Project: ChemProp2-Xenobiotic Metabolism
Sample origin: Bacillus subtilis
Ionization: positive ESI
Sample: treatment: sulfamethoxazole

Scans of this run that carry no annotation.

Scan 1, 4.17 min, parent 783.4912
(74.0970 72.8%)
(147.1854 14.3%)
(183.1625 100.0%)
(185.1596 14.8%)
(292.2301 8.6%)
(303.3168 5.1%)
(303.9917 6.4%)
(370.3022 5.2%)
(401.2904 5.8%)
(403.2889 4.9%)
(685.3710 4.5%)

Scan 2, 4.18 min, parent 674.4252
(63.0157 2.8%)
(74.0970 100.0%)
(147.1853 10.0%)
(167.9217 2.8%)
(183.1624 82.6%)
(185.1597 14.8%)
(224.0788 6.8%)
(230.2578 3.0%)

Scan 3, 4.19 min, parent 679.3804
(74.0970 60.4%)
(96.0788 9.3%)
(132.0552 100.0%)
(134.0524 15.9%)
(147.1855 4.7%)
(183.1624 21.5%)
(185.1599 4.9%)
(205.1443 18.9%)
(217.7824 19.9%)
(241.1206 18.0%)
(243.1172 4.1%)
(303.3257 6.0%)
(350.1877 5.6%)
(352.1832 9.0%)

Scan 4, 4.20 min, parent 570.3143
(74.0971 82.8%)
(96.0785 13.2%)
(100.8965 3.4%)
(132.0551 100.0%)
(134.0521 23.8%)
(164.9185 4.1%)
(183.1617 10.3%)
(205.1435 9.1%)
(241.1206 7.5%)
(243.1201 4.0%)
(303.3378 4.5%)

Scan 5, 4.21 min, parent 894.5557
(74.0971 88.0%)
(147.1858 14.5%)
(182.8472 3.0%)
(183.1623 100.0%)
(185.1594 32.3%)
(292.2278 5.3%)
(294.2264 4.1%)
(303.3056 5.3%)
(303.3459 5.4%)
(401.2905 14.7%)
(403.2914 23.4%)
(405.2880 3.9%)
(454.7449 2.9%)
(685.4860 2.4%)

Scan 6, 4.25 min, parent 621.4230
(74.0970 100.0%)
(147.1856 9.6%)
(183.1623 56.6%)
(185.1593 14.0%)
(621.4172 3.3%)

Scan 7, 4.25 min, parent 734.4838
(74.0970 100.0%)
(75.1002 2.6%)
(147.1858 14.6%)
(183.1624 51.3%)
(184.1653 2.3%)
(185.1593 48.6%)
(294.2250 2.7%)

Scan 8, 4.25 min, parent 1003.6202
(74.0970 59.6%)
(147.1855 8.6%)
(183.1623 100.0%)
(185.1588 18.5%)
(283.1408 5.7%)
(283.1764 4.7%)
(292.2266 6.3%)
(303.3340 16.8%)
(401.2947 24.5%)
(403.2915 28.6%)
(405.6626 4.5%)
(746.0047 5.4%)

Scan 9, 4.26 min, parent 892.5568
(74.0970 72.9%)
(147.1856 19.2%)
(183.1623 100.0%)
(185.1591 14.6%)
(220.2482 7.1%)
(254.8999 2.4%)
(292.2283 9.9%)
(303.3308 2.6%)
(401.2934 24.0%)
(403.2918 15.6%)

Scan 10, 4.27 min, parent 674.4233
(74.0970 100.0%)
(75.0867 2.9%)
(80.9483 3.7%)
(121.1362 3.4%)
(147.1853 13.5%)
(183.1624 73.7%)
(185.1597 20.3%)
(292.2266 4.0%)
(465.4775 3.1%)

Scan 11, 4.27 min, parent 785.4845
(57.9990 4.8%)
(74.0970 100.0%)
(147.1852 11.4%)
(183.1622 76.9%)
(185.1587 31.9%)
(292.2264 5.7%)
(403.2903 5.4%)

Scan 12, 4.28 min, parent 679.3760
(74.0970 59.0%)
(96.0787 11.9%)
(132.0551 100.0%)
(134.0523 20.2%)
(147.1855 7.4%)
(183.1622 23.7%)
(205.1436 18.1%)
(217.7553 12.9%)
(217.7808 5.4%)
(241.1212 13.4%)
(243.1169 6.6%)
(303.3311 6.8%)
(350.1875 8.0%)
(352.1827 8.9%)

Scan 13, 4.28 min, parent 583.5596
(57.0706 18.2%)
(71.0862 17.8%)
(85.1017 8.0%)
(88.0763 3.3%)
(95.0680 2.1%)
(114.0725 27.5%)
(270.2791 11.1%)
(295.2806 3.2%)
(296.2757 100.0%)
(350.9758 2.6%)
(450.2903 2.1%)
(583.5579 14.8%)

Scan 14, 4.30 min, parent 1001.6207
(74.0971 52.7%)
(147.1859 14.3%)
(183.1622 100.0%)
(185.1595 13.9%)
(292.2275 7.6%)
(303.3335 8.6%)
(401.2920 29.3%)
(403.2910 20.1%)

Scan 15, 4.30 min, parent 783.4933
(74.0970 78.8%)
(147.1856 17.9%)
(183.1622 100.0%)
(185.1597 16.6%)
(292.2275 6.7%)
(294.2248 5.3%)
(401.2918 12.6%)
(403.2912 9.9%)

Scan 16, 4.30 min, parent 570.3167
(74.0971 65.1%)
(96.0788 9.4%)
(132.0551 100.0%)
(134.0520 23.5%)
(147.1857 5.5%)
(183.1627 10.2%)
(185.1589 4.1%)
(205.1434 8.5%)
(207.1428 4.0%)
(303.3391 10.6%)
(503.3612 3.6%)

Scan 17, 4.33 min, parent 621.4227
(74.0970 100.0%)
(147.1857 9.9%)
(183.1623 51.7%)
(185.1592 13.9%)

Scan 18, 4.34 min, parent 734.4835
(74.0971 100.0%)
(147.1856 14.5%)
(183.1623 51.2%)
(184.1660 2.5%)
(185.1593 49.4%)
(186.1620 2.2%)
(294.2245 3.7%)

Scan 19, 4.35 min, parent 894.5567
(74.0971 69.9%)
(101.0598 5.9%)
(107.9297 2.3%)
(147.1858 14.6%)
(173.2141 2.2%)
(183.1624 100.0%)
(184.1651 2.9%)
(185.1595 29.7%)
(292.2282 8.1%)
(294.2245 5.0%)
(303.3321 5.5%)
(401.2938 13.5%)
(403.2912 19.6%)
(405.2877 4.8%)

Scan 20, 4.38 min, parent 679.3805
(74.0971 63.8%)
(96.0789 6.1%)
(132.0553 100.0%)
(134.0523 18.0%)
(147.1862 3.5%)
(183.1622 22.0%)
(185.1596 5.7%)
(205.1452 18.9%)
(207.1415 5.0%)
(241.1202 14.2%)
(243.1174 6.9%)
(350.1871 9.0%)
(352.1833 7.3%)

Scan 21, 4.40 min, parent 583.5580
(57.0706 4.3%)
(71.0860 3.0%)
(114.0724 10.2%)
(270.2791 10.6%)
(295.2784 4.1%)
(296.2758 100.0%)
(583.5588 11.5%)

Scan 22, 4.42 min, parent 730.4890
(74.0971 100.0%)
(147.1856 13.1%)
(183.1624 80.5%)
(185.1593 16.0%)
(217.2651 2.3%)
(292.2273 3.4%)
(401.2946 2.4%)

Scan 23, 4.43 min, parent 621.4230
(74.0970 100.0%)
(147.1857 9.6%)
(183.1623 54.9%)
(185.1594 13.8%)

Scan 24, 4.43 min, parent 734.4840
(74.0971 100.0%)
(147.1857 13.1%)
(183.1623 51.4%)
(184.1651 3.6%)
(185.1593 54.9%)
(186.1623 2.8%)
(217.2405 8.4%)
(294.2245 3.2%)
(303.3260 2.5%)
(403.2921 2.2%)

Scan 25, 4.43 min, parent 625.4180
(57.0703 2.4%)
(74.0971 100.0%)
(75.1001 3.2%)
(147.1857 9.1%)
(183.1624 27.7%)
(185.1593 38.7%)

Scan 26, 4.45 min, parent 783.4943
(74.0970 87.3%)
(147.1851 16.5%)
(152.9239 4.6%)
(183.1625 100.0%)
(185.1590 14.1%)
(202.2168 4.4%)
(303.3317 12.8%)
(401.2936 6.4%)
(712.3549 5.2%)

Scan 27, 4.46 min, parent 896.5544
(74.0970 98.1%)
(147.1853 20.6%)
(183.1624 100.0%)
(184.1664 5.3%)
(185.1595 58.6%)
(282.7252 3.9%)
(291.7171 5.7%)
(294.2215 8.5%)
(401.2928 12.7%)
(403.2907 26.2%)
(405.2861 11.8%)
(482.0379 4.5%)
(512.3242 4.0%)
(846.6330 4.3%)

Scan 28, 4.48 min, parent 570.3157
(74.0970 72.0%)
(96.0788 12.3%)
(132.0552 100.0%)
(134.0524 23.1%)
(147.1862 3.7%)
(183.1621 13.8%)
(205.1440 11.2%)
(241.1195 4.6%)
(243.1171 4.4%)
(255.2925 3.3%)

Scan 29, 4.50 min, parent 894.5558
(74.0971 85.0%)
(147.1855 19.7%)
(183.1624 100.0%)
(185.1593 33.0%)
(217.7679 5.1%)
(217.7943 7.7%)
(292.2269 6.6%)
(294.2255 5.6%)
(303.3227 2.5%)
(401.2935 15.2%)
(403.2910 22.2%)
(405.2868 5.2%)

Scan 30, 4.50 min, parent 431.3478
(57.0706 10.0%)
(60.0452 4.5%)
(66.9211 2.9%)
(74.0971 100.0%)
(106.0501 11.4%)
(218.9225 15.2%)
(303.3222 3.2%)
(326.6746 3.0%)
(340.2493 3.5%)
(358.2569 3.8%)
(385.0779 3.4%)
(403.0934 5.1%)

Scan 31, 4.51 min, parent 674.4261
(57.0343 10.6%)
(59.0499 100.0%)
(74.0971 56.1%)
(117.0914 23.2%)
(147.1859 7.2%)
(175.1330 5.8%)
(183.1623 45.0%)
(185.1600 7.8%)
(222.2300 4.0%)

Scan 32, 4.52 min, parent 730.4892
(74.0971 100.0%)
(147.1857 13.6%)
(183.1624 90.9%)
(185.1593 17.8%)
(217.2701 2.0%)
(292.2286 5.1%)
(294.2262 2.2%)
(401.2936 2.9%)
(403.2924 2.4%)

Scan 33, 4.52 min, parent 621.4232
(74.0971 100.0%)
(147.1856 9.2%)
(183.1624 51.6%)
(185.1594 13.1%)

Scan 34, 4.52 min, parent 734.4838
(74.0971 100.0%)
(75.1004 2.9%)
(147.1859 12.5%)
(183.1624 53.7%)
(184.1653 3.2%)
(185.1593 49.8%)
(294.2254 3.8%)

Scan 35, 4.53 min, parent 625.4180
(74.0971 100.0%)
(75.1002 3.2%)
(147.1857 8.8%)
(183.1625 23.1%)
(185.1596 38.1%)
(220.9079 3.7%)

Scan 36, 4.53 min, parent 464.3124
(57.0706 15.2%)
(74.0971 100.0%)
(111.9969 3.1%)
(120.0808 4.2%)
(130.0655 4.8%)
(166.0861 4.1%)
(168.8264 3.7%)
(232.1131 16.7%)
(259.1216 8.6%)
(260.1070 9.5%)
(303.3208 4.0%)
(305.1288 12.1%)
(313.7653 3.3%)

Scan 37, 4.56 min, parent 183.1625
(56.9429 8.8%)
(57.0706 8.8%)
(72.9378 22.3%)
(74.0971 100.0%)
(90.9482 10.7%)
(105.0339 76.5%)
(113.9640 60.4%)
(131.9744 34.6%)
(141.9588 8.1%)
(148.9771 3.6%)
(154.9902 4.2%)
(155.9749 5.4%)
(159.9692 18.3%)
(177.9567 3.3%)

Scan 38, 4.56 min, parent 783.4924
(74.0970 91.8%)
(125.0622 5.5%)
(144.9747 4.9%)
(147.1858 15.5%)
(162.9874 4.7%)
(183.1623 100.0%)
(185.1592 14.6%)
(218.1394 31.6%)
(292.2272 7.9%)
(401.2900 5.5%)
(403.2902 6.4%)
(751.8915 6.1%)

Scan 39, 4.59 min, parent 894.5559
(74.0970 70.0%)
(98.9544 2.1%)
(147.1854 16.0%)
(183.1623 100.0%)
(184.1652 3.4%)
(185.1594 31.8%)
(292.2275 6.7%)
(294.2249 5.2%)
(303.3271 2.4%)
(401.2937 13.1%)
(403.2911 22.5%)
(405.2878 5.6%)
(451.4065 2.1%)
(657.9161 2.2%)

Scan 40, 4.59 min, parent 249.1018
(56.9114 1.9%)
(105.0339 41.1%)
(106.0368 5.1%)
(118.0650 2.0%)
(119.0686 2.3%)
(131.0499 4.1%)
(132.0524 3.6%)
(170.0594 2.2%)
(171.0626 3.8%)
(189.0660 61.5%)
(217.7755 9.1%)
(221.1150 2.6%)
(231.0996 2.8%)
(249.1027 100.0%)

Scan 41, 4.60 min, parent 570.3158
(63.8893 3.6%)
(74.0970 77.3%)
(96.0786 14.5%)
(132.0551 100.0%)
(134.0521 24.9%)
(183.1621 14.5%)
(205.1443 11.0%)
(221.8181 10.9%)

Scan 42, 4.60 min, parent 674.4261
(57.0341 3.5%)
(59.0499 23.3%)
(59.9634 3.3%)
(74.0971 100.0%)
(147.1854 14.9%)
(172.0729 3.4%)
(183.1623 79.8%)
(185.1593 14.4%)
(193.1608 3.4%)
(220.9128 8.5%)
(220.9334 3.5%)
(239.9055 3.4%)
(292.2278 4.4%)
(485.2772 3.4%)

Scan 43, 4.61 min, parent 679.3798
(74.0971 62.7%)
(96.0786 7.6%)
(132.0551 100.0%)
(134.0519 16.1%)
(147.1855 4.4%)
(183.1622 21.9%)
(185.1591 6.3%)
(205.1445 13.1%)
(219.0538 9.5%)
(241.1206 13.0%)
(243.1180 8.9%)
(303.3246 3.4%)
(350.1859 4.9%)
(352.1832 7.7%)

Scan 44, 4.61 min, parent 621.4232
(74.0971 100.0%)
(147.1857 11.0%)
(183.1624 52.0%)
(185.1594 13.2%)

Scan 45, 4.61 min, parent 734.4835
(74.0971 100.0%)
(75.1004 2.6%)
(147.1857 15.1%)
(183.1625 48.4%)
(184.1657 3.0%)
(185.1593 50.3%)
(221.2226 3.1%)
(294.2253 2.9%)
(403.2915 2.1%)
(405.2891 2.4%)

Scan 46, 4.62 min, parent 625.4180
(74.0971 100.0%)
(75.1003 2.4%)
(147.1856 10.5%)
(183.1622 25.6%)
(185.1592 37.9%)
(220.7694 3.2%)
(220.7932 3.5%)

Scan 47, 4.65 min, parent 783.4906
(74.0971 87.0%)
(147.1852 16.2%)
(183.1624 100.0%)
(185.1595 14.8%)
(202.8293 4.9%)
(218.2648 29.8%)
(292.2290 7.3%)
(303.3320 6.7%)
(356.9287 4.9%)
(401.2913 8.4%)

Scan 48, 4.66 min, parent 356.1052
(74.0972 5.2%)
(183.0551 2.5%)
(194.0972 4.3%)
(195.1044 23.1%)
(229.0607 5.1%)
(282.1023 23.4%)
(310.0973 100.0%)
(328.1080 25.1%)
(356.1033 29.4%)

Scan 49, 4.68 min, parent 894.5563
(74.0971 85.5%)
(146.1326 2.2%)
(147.1853 13.4%)
(183.1624 100.0%)
(184.1642 2.6%)
(185.1596 30.1%)
(210.8173 2.2%)
(217.7727 16.4%)
(292.2270 6.4%)
(294.2238 5.1%)
(303.3248 4.7%)
(401.2942 18.0%)
(403.2913 26.0%)
(405.2872 5.0%)

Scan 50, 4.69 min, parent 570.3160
(57.0707 4.2%)
(74.0970 75.7%)
(96.0789 13.1%)
(106.9265 3.8%)
(132.0553 100.0%)
(134.0522 27.2%)
(183.1623 10.6%)
(205.1450 10.7%)
(235.7453 3.8%)
(241.1215 8.7%)
(304.8723 3.7%)
(449.0604 3.5%)

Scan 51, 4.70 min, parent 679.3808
(74.0971 64.0%)
(96.0788 11.9%)
(132.0552 100.0%)
(134.0522 21.6%)
(147.1861 5.0%)
(183.1626 22.1%)
(185.1579 5.9%)
(205.1435 17.4%)
(241.1210 12.7%)
(243.1176 7.2%)
(335.0060 3.6%)
(350.1854 11.6%)
(352.1846 11.7%)
(431.4361 3.5%)

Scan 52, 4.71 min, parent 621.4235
(74.0971 100.0%)
(147.1857 9.7%)
(183.1624 53.0%)
(185.1593 13.5%)

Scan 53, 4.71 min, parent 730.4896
(74.0971 100.0%)
(147.1857 14.2%)
(183.1624 82.8%)
(185.1595 17.6%)
(292.2280 4.9%)
(401.2911 2.1%)
(403.2896 2.4%)

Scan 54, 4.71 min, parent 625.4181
(57.0706 2.8%)
(74.0971 100.0%)
(75.1004 2.2%)
(147.1853 12.8%)
(183.1625 24.7%)
(185.1593 39.6%)
(220.7865 7.4%)
(263.7308 2.1%)
(353.6621 2.0%)
(445.3074 2.3%)

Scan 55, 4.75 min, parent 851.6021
(74.0971 100.0%)
(105.0413 3.2%)
(200.2142 3.1%)
(212.9561 3.5%)
(222.8158 3.8%)
(413.3407 21.1%)
(566.9139 3.7%)
(814.3723 3.2%)
(830.6569 3.5%)

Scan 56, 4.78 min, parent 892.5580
(74.0970 73.6%)
(147.1856 13.2%)
(161.1674 3.8%)
(183.1625 100.0%)
(185.1599 17.6%)
(219.1494 5.5%)
(219.1741 9.6%)
(292.2296 8.9%)
(303.3245 4.9%)
(401.2946 23.2%)
(403.2896 13.0%)
(534.8071 3.7%)
(538.8068 3.8%)
(707.3024 4.0%)

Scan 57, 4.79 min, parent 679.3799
(74.0970 66.5%)
(96.0786 5.6%)
(132.0552 100.0%)
(134.0524 20.6%)
(154.9326 3.5%)
(179.0578 3.3%)
(183.1626 20.1%)
(205.1441 12.9%)
(207.1380 4.1%)
(241.1202 12.4%)
(243.1187 6.3%)
(303.3364 5.2%)
(350.1860 4.4%)
(352.1824 4.3%)

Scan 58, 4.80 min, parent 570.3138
(74.0971 82.3%)
(96.0789 11.3%)
(132.0551 100.0%)
(134.0521 20.3%)
(183.1627 9.3%)
(201.1871 3.0%)
(205.1443 10.1%)
(241.1219 4.3%)
(243.1163 4.4%)
(346.2503 4.0%)
(563.0240 3.6%)

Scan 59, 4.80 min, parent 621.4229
(74.0971 100.0%)
(147.1857 9.5%)
(183.1623 54.8%)
(185.1593 13.0%)

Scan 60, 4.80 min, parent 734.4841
(59.0498 2.2%)
(74.0971 100.0%)
(147.1855 14.0%)
(183.1623 52.7%)
(184.1646 2.6%)
(185.1593 47.3%)
(220.0737 3.2%)
(294.2259 3.5%)
(403.2910 2.0%)
(405.2868 2.5%)

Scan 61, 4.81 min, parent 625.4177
(74.0970 100.0%)
(75.1004 2.6%)
(147.1860 8.5%)
(183.1622 23.1%)
(185.1593 36.4%)
(221.0006 5.2%)

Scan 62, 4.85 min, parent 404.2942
(57.0708 3.3%)
(74.0971 100.0%)
(75.1004 31.5%)
(121.0880 3.3%)
(183.1618 6.5%)
(184.1662 4.7%)
(217.8883 15.0%)
(303.3186 5.3%)

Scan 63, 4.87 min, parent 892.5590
(74.0971 59.2%)
(147.1858 12.1%)
(174.0193 3.1%)
(183.1625 100.0%)
(185.1601 13.9%)
(292.2269 11.2%)
(294.2207 2.9%)
(303.3501 5.5%)
(331.1963 3.7%)
(401.2951 24.9%)
(403.2916 20.3%)
(449.9722 3.1%)
(484.3933 3.0%)
(663.8211 3.0%)

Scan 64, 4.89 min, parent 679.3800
(59.0496 3.4%)
(74.0971 59.9%)
(96.0789 8.1%)
(132.0552 100.0%)
(134.0521 15.7%)
(147.1853 5.0%)
(183.1625 19.9%)
(185.1591 6.9%)
(205.1440 12.2%)
(222.2068 7.8%)
(241.1199 12.9%)
(243.1183 6.0%)
(350.1852 5.3%)
(352.1824 5.1%)

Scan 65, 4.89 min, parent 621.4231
(74.0971 100.0%)
(147.1856 10.8%)
(183.1624 53.5%)
(185.1593 13.5%)

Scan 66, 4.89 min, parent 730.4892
(74.0971 100.0%)
(147.1858 14.9%)
(183.1624 92.4%)
(185.1592 16.6%)
(292.2284 4.9%)
(294.2254 2.2%)
(403.2903 2.3%)

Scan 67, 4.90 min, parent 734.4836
(74.0971 100.0%)
(75.1002 3.0%)
(80.9483 2.2%)
(147.1858 15.1%)
(183.1624 51.7%)
(184.1655 3.7%)
(185.1595 42.4%)
(186.1622 2.2%)
(294.2247 4.5%)
(303.3234 2.4%)
(405.2885 3.2%)

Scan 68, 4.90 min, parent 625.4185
(57.0705 2.3%)
(63.9358 2.1%)
(74.0970 100.0%)
(75.1003 2.0%)
(147.1860 13.4%)
(183.1623 21.2%)
(185.1593 36.3%)
(220.9115 6.4%)

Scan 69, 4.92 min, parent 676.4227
(70.0381 7.3%)
(74.0971 100.0%)
(76.9145 5.5%)
(80.9264 7.0%)
(147.1851 10.0%)
(152.0924 7.6%)
(154.9513 6.0%)
(183.1618 61.3%)
(185.1595 32.4%)
(303.3170 14.6%)
(305.7982 6.7%)
(425.3319 7.6%)
(488.5140 7.7%)
(642.2729 7.2%)

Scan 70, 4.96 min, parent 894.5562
(74.0970 95.4%)
(84.0987 4.1%)
(147.1856 20.6%)
(183.1625 100.0%)
(185.1593 35.7%)
(294.2256 5.1%)
(303.3117 7.3%)
(303.3479 9.0%)
(401.2922 12.3%)
(403.2914 21.3%)
(516.0603 4.2%)
(521.0501 4.4%)

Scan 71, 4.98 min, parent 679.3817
(74.0971 90.8%)
(96.0787 8.4%)
(132.0551 100.0%)
(134.0524 21.0%)
(147.1850 6.9%)
(152.1965 3.5%)
(183.1625 20.8%)
(185.1598 4.6%)
(205.1446 17.7%)
(207.1411 5.6%)
(241.1211 10.5%)
(243.1179 7.6%)
(350.1859 12.4%)
(352.1822 7.3%)

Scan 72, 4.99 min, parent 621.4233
(74.0971 100.0%)
(147.1857 9.5%)
(183.1624 44.3%)
(185.1596 10.2%)
(621.4182 7.2%)

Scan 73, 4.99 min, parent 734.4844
(74.0971 100.0%)
(80.9484 2.2%)
(147.1861 11.6%)
(183.1624 50.2%)
(184.1665 3.3%)
(185.1592 40.2%)
(218.9481 7.6%)
(294.2242 2.5%)
(303.3305 2.4%)

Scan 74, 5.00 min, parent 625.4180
(74.0971 100.0%)
(89.9100 2.7%)
(147.1858 5.4%)
(183.1626 23.1%)
(185.1591 33.8%)
(197.8290 2.5%)
(202.9715 2.8%)
(303.3204 4.1%)

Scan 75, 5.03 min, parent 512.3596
(57.0706 2.9%)
(59.0498 4.3%)
(74.0971 100.0%)
(102.0559 3.1%)
(115.0870 10.5%)
(118.0848 2.5%)
(131.0543 2.7%)
(147.1856 6.9%)
(183.1628 18.3%)
(185.1592 6.9%)
(187.7934 2.6%)
(303.3219 4.1%)
(310.7325 2.6%)

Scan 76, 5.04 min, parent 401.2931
(57.0706 2.6%)
(74.0971 100.0%)
(147.1858 3.8%)
(183.1625 11.8%)
(401.2875 26.1%)

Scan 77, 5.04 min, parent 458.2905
(57.0706 10.2%)
(74.0971 100.0%)
(133.0649 10.2%)
(217.8352 2.3%)

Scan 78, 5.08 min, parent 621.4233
(74.0971 100.0%)
(147.1857 10.0%)
(183.1623 48.6%)
(185.1592 13.7%)

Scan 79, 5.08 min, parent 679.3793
(74.0971 60.7%)
(96.0786 6.3%)
(132.0552 100.0%)
(134.0524 18.1%)
(183.1627 22.9%)
(185.1596 7.4%)
(205.1441 11.5%)
(207.1401 5.1%)
(221.9279 7.2%)
(241.1214 14.2%)
(243.1179 10.1%)
(350.1893 6.0%)
(352.1840 8.2%)
(388.3802 4.9%)

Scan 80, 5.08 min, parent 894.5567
(74.0970 100.0%)
(82.0004 3.8%)
(82.0353 3.3%)
(147.1853 17.3%)
(183.1622 99.6%)
(185.1595 30.0%)
(292.2305 4.4%)
(321.2497 4.7%)
(360.4358 4.0%)
(401.2935 13.3%)
(403.2896 18.6%)
(405.2913 5.3%)

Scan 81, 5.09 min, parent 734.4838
(57.0706 2.3%)
(74.0971 100.0%)
(75.1004 2.7%)
(80.9483 2.1%)
(147.1860 12.7%)
(183.1624 56.3%)
(184.1653 3.7%)
(185.1594 52.4%)
(220.9083 5.7%)
(294.2263 3.7%)
(405.2931 2.5%)

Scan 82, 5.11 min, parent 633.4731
(54.9292 3.6%)
(57.0706 4.9%)
(74.0971 100.0%)
(100.9936 3.2%)
(108.9559 3.5%)
(142.8492 3.3%)
(200.9361 3.2%)
(218.0770 10.5%)
(218.1037 12.5%)
(273.3359 3.0%)
(303.3064 3.6%)
(303.3416 6.9%)
(361.8392 3.9%)
(510.2699 3.3%)

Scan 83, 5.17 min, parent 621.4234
(57.0707 2.4%)
(74.0970 100.0%)
(147.1857 8.9%)
(183.1623 48.4%)
(185.1595 12.0%)

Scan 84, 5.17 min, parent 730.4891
(74.0970 100.0%)
(147.1857 14.6%)
(183.1624 93.3%)
(185.1592 16.5%)
(292.2285 5.0%)
(294.2252 2.7%)
(401.2945 2.1%)
(403.2915 2.3%)
(650.4530 3.9%)

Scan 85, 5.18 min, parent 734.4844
(74.0970 100.0%)
(75.1002 2.4%)
(147.1855 12.5%)
(183.1624 49.8%)
(184.1657 2.7%)
(185.1593 48.9%)
(294.2248 5.5%)
(405.2892 2.1%)

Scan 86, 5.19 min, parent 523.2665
(59.0498 6.5%)
(74.0969 8.6%)
(75.9118 4.3%)
(78.0110 4.9%)
(89.9800 4.3%)
(96.0649 3.9%)
(134.1608 4.5%)
(217.7680 24.4%)
(300.3603 5.3%)
(303.3320 6.6%)
(523.2659 100.0%)

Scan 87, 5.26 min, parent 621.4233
(74.0970 100.0%)
(147.1855 8.2%)
(183.1623 49.4%)
(185.1594 11.6%)

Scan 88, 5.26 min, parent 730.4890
(74.0971 100.0%)
(147.1857 13.4%)
(183.1623 86.6%)
(185.1592 16.1%)
(292.2280 5.0%)
(294.2266 2.9%)
(401.2940 2.8%)
(403.2897 2.7%)
(730.4782 12.4%)

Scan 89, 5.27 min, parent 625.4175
(57.0343 4.8%)
(57.0705 3.9%)
(74.0971 100.0%)
(75.1004 3.4%)
(147.1851 8.6%)
(183.1622 25.3%)
(185.1595 37.8%)
(376.1429 2.9%)
(389.2484 4.8%)

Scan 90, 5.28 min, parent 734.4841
(57.0707 2.2%)
(74.0970 100.0%)
(75.1006 2.5%)
(80.9484 3.4%)
(85.9713 2.3%)
(89.0603 2.2%)
(147.1857 13.8%)
(183.1622 52.8%)
(184.1659 4.1%)
(185.1591 51.4%)
(217.7728 10.3%)
(294.2260 3.8%)
(303.3253 3.5%)

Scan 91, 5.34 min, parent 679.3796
(74.0970 63.9%)
(96.0788 4.7%)
(132.0552 100.0%)
(134.0519 19.4%)
(147.1856 5.8%)
(183.1623 24.1%)
(185.1602 6.8%)
(205.1449 16.7%)
(217.8014 20.9%)
(241.1212 14.2%)
(243.1185 7.4%)
(303.3258 7.4%)
(350.1859 8.7%)
(352.1829 5.7%)
